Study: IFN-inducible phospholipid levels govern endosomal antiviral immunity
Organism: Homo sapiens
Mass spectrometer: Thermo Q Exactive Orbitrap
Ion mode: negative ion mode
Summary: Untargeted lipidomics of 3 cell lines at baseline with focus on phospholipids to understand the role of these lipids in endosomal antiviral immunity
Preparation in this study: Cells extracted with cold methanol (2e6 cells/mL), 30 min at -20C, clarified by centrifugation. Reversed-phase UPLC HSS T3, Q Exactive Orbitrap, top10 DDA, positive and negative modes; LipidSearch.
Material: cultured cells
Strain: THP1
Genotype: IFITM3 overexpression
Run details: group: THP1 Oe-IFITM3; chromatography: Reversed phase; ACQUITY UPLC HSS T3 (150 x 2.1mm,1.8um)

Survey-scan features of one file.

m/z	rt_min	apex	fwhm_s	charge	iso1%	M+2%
302.0530	0.99	2.7e5	10	-	-	-
472.9784	0.99	2.6e5	5	-	-	-
387.1183	0.99	1.8e5	5	-	-	-
161.0450	0.99	1.8e5	4	-	-	-
274.1052	0.99	1.6e5	5	-	-	-
218.0672	0.99	1.5e5	4	-	-	-
378.0985	0.99	1.4e5	4	-	-	-
303.0844	0.99	1.2e5	10	-	-	-
166.9746	0.99	1.1e5	5	-	-	-
205.0355	0.99	9.8e4	5	-	-	-
392.9056	0.99	9.5e4	4	-	-	-
154.9277	1.04	9.6e6	4	-	-	-
156.9248	1.04	3.1e6	4	-	-	-
216.9287	1.04	2.1e6	4	-	-	-
150.8861	1.06	2.4e6	4	-	-	-
338.9386	1.08	6.2e6	4	-	-	-
420.9422	1.08	4.7e6	5	-	-	-
340.9355	1.08	3.8e6	4	-	-	-
316.8911	1.08	3.0e6	5	-	-	-
314.8943	1.08	2.9e6	5	-	-	-
422.9393	1.08	2.8e6	5	-	-	-
256.9352	1.08	2.8e6	4	-	-	-
324.9230	1.08	1.8e6	4	-	-	-
258.9143	1.08	1.6e6	5	-	-	-
488.9300	1.08	1.6e6	4	-	-	-
340.9183	1.08	1.5e6	4	-	-	-
422.9216	1.08	1.3e6	4	-	-	-
490.9271	1.08	1.0e6	4	-	-	-
184.9598	1.08	4.8e5	5	-	-	-
176.9277	1.08	4.2e5	7	-	-	-
362.9833	1.10	1.8e7	6	1	8	29
444.9866	1.10	1.6e7	6	1	11	29
526.9899	1.10	1.3e7	6	1	14	29
280.9797	1.10	1.0e7	5	-	-	-
512.9742	1.10	4.7e6	6	1	11	29
348.9675	1.10	4.5e6	5	-	-	-
430.9709	1.10	4.5e6	5	-	-	-
502.9457	1.10	4.2e6	5	-	-	-
282.9588	1.10	4.0e6	14	-	-	-
594.9779	1.10	3.9e6	6	1	14	27
584.9491	1.10	3.8e6	5	-	-	-
364.9620	1.10	3.4e6	13	-	-	-
666.9527	1.10	3.4e6	4	-	-	-
282.9767	1.10	3.3e6	5	-	-	-
748.9561	1.10	2.8e6	4	-	-	-
198.9756	1.10	2.8e6	5	-	-	-
586.9467	1.10	2.8e6	5	-	-	-
504.9430	1.10	2.7e6	5	-	-	-
446.9657	1.10	2.5e6	13	1	9	-
266.9641	1.10	2.4e6	5	-	-	-
668.9511	1.10	2.3e6	4	-	-	-
830.9599	1.10	2.2e6	4	-	-	-
750.9533	1.10	1.7e6	4	-	-	-
570.9334	1.10	1.6e6	5	-	-	-
432.9679	1.10	1.6e6	4	-	-	-
350.9642	1.10	1.3e6	5	-	-	-
832.9572	1.10	1.3e6	4	-	-	-
912.9622	1.10	1.3e6	5	-	-	-
734.9404	1.10	1.2e6	4	-	-	-
816.9438	1.10	1.2e6	4	-	-	-
350.9466	1.10	1.2e6	14	-	-	-
432.9499	1.10	1.1e6	13	-	-	-
200.9726	1.10	1.0e6	5	-	-	-
179.0560	1.10	9.7e5	6	-	-	-
682.9263	1.10	9.6e5	4	-	-	-
600.9232	1.10	9.5e5	4	-	-	-
504.9247	1.10	9.5e5	5	-	-	-
764.9300	1.10	9.3e5	5	-	-	-
736.9372	1.10	9.0e5	5	-	-	-
498.9588	1.10	8.2e5	5	-	-	-
580.9624	1.10	7.8e5	5	-	-	-
239.0779	1.10	7.5e5	6	-	-	-
268.9611	1.10	6.4e5	5	-	-	-
772.9181	1.10	6.2e5	5	-	-	-
766.9276	1.10	6.2e5	5	-	-	-
898.9463	1.10	6.1e5	4	-	-	-
334.9520	1.10	5.6e5	6	-	-	-
684.9261	1.10	4.6e5	6	-	-	-
588.9062	1.10	3.9e5	7	-	-	-
446.9455	1.10	3.6e5	9	-	-	-
387.0276	1.12	6.4e7	9	1	11	2
373.0118	1.12	1.6e7	10	1	10	2
455.0154	1.12	1.5e7	10	1	12	4
291.0086	1.12	1.1e7	11	1	8	-
608.9936	1.12	1.0e7	8	1	15	28
690.9970	1.12	7.6e6	6	1	17	27
773.0005	1.12	4.9e6	6	1	20	31
855.0039	1.12	3.5e6	6	1	22	35
676.9813	1.12	3.3e6	6	1	16	31
209.0045	1.12	3.3e6	11	-	-	-
624.9674	1.12	2.7e6	7	1	13	30
440.9995	1.12	2.3e6	14	-	-	-
758.9848	1.12	2.2e6	7	-	-	-
542.9640	1.12	2.1e6	7	1	15	38
358.9962	1.12	1.9e6	11	-	-	-
840.9879	1.12	1.8e6	7	1	27	-
528.9687	1.12	1.7e6	10	-	-	-
870.9779	1.12	1.6e6	6	-	-	-
460.9606	1.12	1.4e6	7	-	-	-
922.9917	1.12	1.4e6	6	1	27	48
276.9927	1.12	1.3e6	11	-	-	-
378.9571	1.12	1.0e6	7	-	-	-
760.9821	1.12	8.2e5	7	-	-	-
994.9645	1.12	7.6e5	5	-	-	-
528.9481	1.12	7.4e5	9	-	-	-
846.9334	1.12	7.0e5	5	-	-	-
914.9609	1.12	6.8e5	5	-	-	-
462.9581	1.12	6.7e5	7	-	-	-
662.9654	1.12	6.5e5	7	-	-	-
692.9514	1.12	6.3e5	9	-	-	-
848.9324	1.12	6.1e5	4	-	-	-
744.9692	1.12	5.8e5	7	-	-	-
826.9715	1.12	5.4e5	9	-	-	-
1021.0141	1.12	4.5e5	5	-	-	-
776.9577	1.12	3.9e5	8	-	-	-
694.9558	1.12	3.8e5	8	-	-	-
590.9910	1.12	3.6e5	10	-	-	-
1076.9684	1.12	3.5e5	5	-	-	-
612.9501	1.12	3.4e5	6	-	-	-
296.9537	1.12	3.2e5	6	-	-	-
169.3015	1.12	2.3e5	8	-	-	-
469.0309	1.14	5.2e7	9	1	14	3
305.0242	1.14	4.5e7	10	1	10	2
551.0345	1.14	4.3e7	7	1	15	4
633.0379	1.14	3.1e7	7	1	17	5
715.0414	1.14	2.4e7	7	1	19	5
223.0203	1.14	1.9e7	10	1	6	1
537.0187	1.14	1.5e7	9	1	15	4
797.0449	1.14	1.3e7	6	1	21	6
619.0222	1.14	1.2e7	9	1	16	5
701.0258	1.14	1.0e7	9	1	19	5
567.0084	1.14	9.7e6	8	1	15	7
649.0120	1.14	8.6e6	8	1	20	9
879.0484	1.14	7.8e6	6	1	25	8
485.0050	1.14	7.7e6	9	1	13	7
731.0155	1.14	7.0e6	8	1	19	13
783.0292	1.14	6.0e6	9	1	20	6
403.0015	1.14	5.7e6	9	1	10	6
961.0517	1.14	4.3e6	6	1	26	-
865.0326	1.14	4.3e6	8	1	20	9
552.9928	1.14	3.3e6	9	1	18	9
523.0030	1.14	2.7e6	10	1	14	-
947.0359	1.14	2.5e6	6	1	23	-
605.0066	1.14	2.5e6	10	1	14	-
706.9710	1.14	2.4e6	7	1	19	39
937.0077	1.14	2.3e6	7	1	25	29
687.0100	1.14	2.0e6	10	1	22	-
788.9745	1.14	2.0e6	7	1	19	35
1043.0553	1.14	2.0e6	6	1	26	-
1019.0110	1.14	1.5e6	5	-	-	-
769.0134	1.14	1.3e6	9	1	19	-
952.9809	1.14	1.2e6	6	-	-	-
664.9864	1.14	1.1e6	6	-	-	-
1125.0580	1.14	9.9e5	5	-	-	-
1101.0140	1.14	8.5e5	5	-	-	-
1034.9842	1.14	7.9e5	6	-	-	-
774.9589	1.14	7.8e5	6	-	-	-
872.9756	1.14	7.8e5	6	-	-	-
960.9737	1.14	7.4e5	8	-	-	-
610.9510	1.14	7.3e5	9	-	-	-
1004.9949	1.14	7.3e5	6	-	-	-
856.9619	1.14	5.7e5	8	-	-	-
896.9822	1.14	5.2e5	6	-	-	-
938.9634	1.14	5.0e5	6	-	-	-
306.9825	1.14	4.8e5	10	-	-	-
1124.9771	1.14	4.7e5	5	-	-	-
954.9818	1.14	4.6e5	6	-	-	-
1086.9997	1.14	4.6e5	6	-	-	-
1169.0019	1.14	3.9e5	5	-	-	-
858.9597	1.14	3.7e5	6	-	-	-
418.9757	1.14	3.3e5	8	-	-	-
194.9886	1.14	3.1e5	11	-	-	-
940.9635	1.14	2.9e5	5	-	-	-
1058.9456	1.14	2.5e5	6	-	-	-
238.9944	1.14	2.4e5	8	-	-	-
813.0189	1.16	4.6e6	8	1	23	11
895.0225	1.16	3.5e6	6	1	24	9
716.9997	1.16	3.4e6	8	1	19	10
634.9964	1.16	3.3e6	8	1	17	10
320.9981	1.16	2.2e6	9	1	9	-
799.0033	1.16	2.2e6	8	1	20	14
977.0259	1.16	2.1e6	6	1	30	-
470.9892	1.16	2.0e6	10	-	-	-
881.0065	1.16	1.9e6	8	1	19	-
388.9858	1.16	1.3e6	10	-	-	-
1029.0392	1.16	1.3e6	8	1	31	-
963.0106	1.16	1.2e6	6	-	-	-
1059.0298	1.16	1.0e6	5	1	34	-
851.0169	1.16	1.0e6	8	-	-	-
746.9907	1.16	9.7e5	6	-	-	-
582.9824	1.16	8.8e5	8	-	-	-
828.9953	1.16	7.4e5	6	-	-	-
1111.0423	1.16	7.2e5	5	-	-	-
933.0206	1.16	7.1e5	6	1	24	-
1045.0137	1.16	6.4e5	6	-	-	-
784.9873	1.16	6.0e5	9	-	-	-
814.9792	1.16	6.0e5	6	-	-	-
910.9987	1.16	5.7e5	6	-	-	-
500.9791	1.16	5.6e5	8	-	-	-
1141.0342	1.16	4.9e5	5	-	-	-
